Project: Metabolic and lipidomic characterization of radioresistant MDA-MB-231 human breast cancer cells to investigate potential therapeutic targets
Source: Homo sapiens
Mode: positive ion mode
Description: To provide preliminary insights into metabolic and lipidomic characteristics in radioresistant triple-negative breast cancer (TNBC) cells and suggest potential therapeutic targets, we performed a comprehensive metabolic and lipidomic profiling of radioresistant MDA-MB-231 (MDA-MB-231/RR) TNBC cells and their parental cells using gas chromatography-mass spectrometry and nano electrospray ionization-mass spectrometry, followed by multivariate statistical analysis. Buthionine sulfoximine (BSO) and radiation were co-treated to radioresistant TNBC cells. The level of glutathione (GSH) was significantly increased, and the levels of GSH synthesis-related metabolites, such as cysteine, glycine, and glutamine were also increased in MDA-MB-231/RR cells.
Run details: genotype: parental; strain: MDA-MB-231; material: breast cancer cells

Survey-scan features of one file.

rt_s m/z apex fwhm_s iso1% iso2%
104 625.1 2.2e4 4 - -
104 985.3 2.2e4 7 - -
104 537.1 2.1e4 4 - -
104 812.3 2.0e4 4 - -
104 688.2 1.9e4 5 - -
104 1034.7 1.8e4 2 - -
104 584.4 1.7e4 2 - -
104 758.1 3.3e4 1 - -
104 596.1 2.7e4 5 - -
104 598.6 2.0e4 6 - -
104 533.3 1.8e4 1 - -
104 1039.9 1.8e4 1 - -
104 844.3 1.7e4 5 - -
104 987.1 2.0e4 1 - -
104 609.1 3.4e4 5 - -
104 774.6 2.5e4 9 - -
104 591.8 2.1e4 1 - -
104 797.1 2.0e4 2 - -
104 1035.9 2.0e4 3 - -
104 842.8 1.9e4 5 - -
104 593.3 1.7e4 1 - -
104 810.9 2.5e4 9 - -
104 705.5 1.9e4 7 - -
104 585.7 1.7e4 5 - -
104 579.2 3.1e4 2 - -
104 592.8 3.0e4 4 - -
104 790.3 2.6e4 5 - -
104 777.3 2.2e4 4 61 -
104 805.6 2.2e4 6 - -
104 537.3 1.9e4 4 - -
104 1010.0 1.9e4 1 - -
104 774.8 2.5e4 2 56 -
104 718.5 2.3e4 3 - -
104 832.5 2.2e4 8 - -
104 783.8 2.1e4 6 - -
104 796.0 1.9e4 7 - -
104 641.4 1.9e4 2 - -
104 797.6 1.8e4 3 - -
104 1014.8 1.7e4 4 - -
105 819.8 2.7e4 1 - -
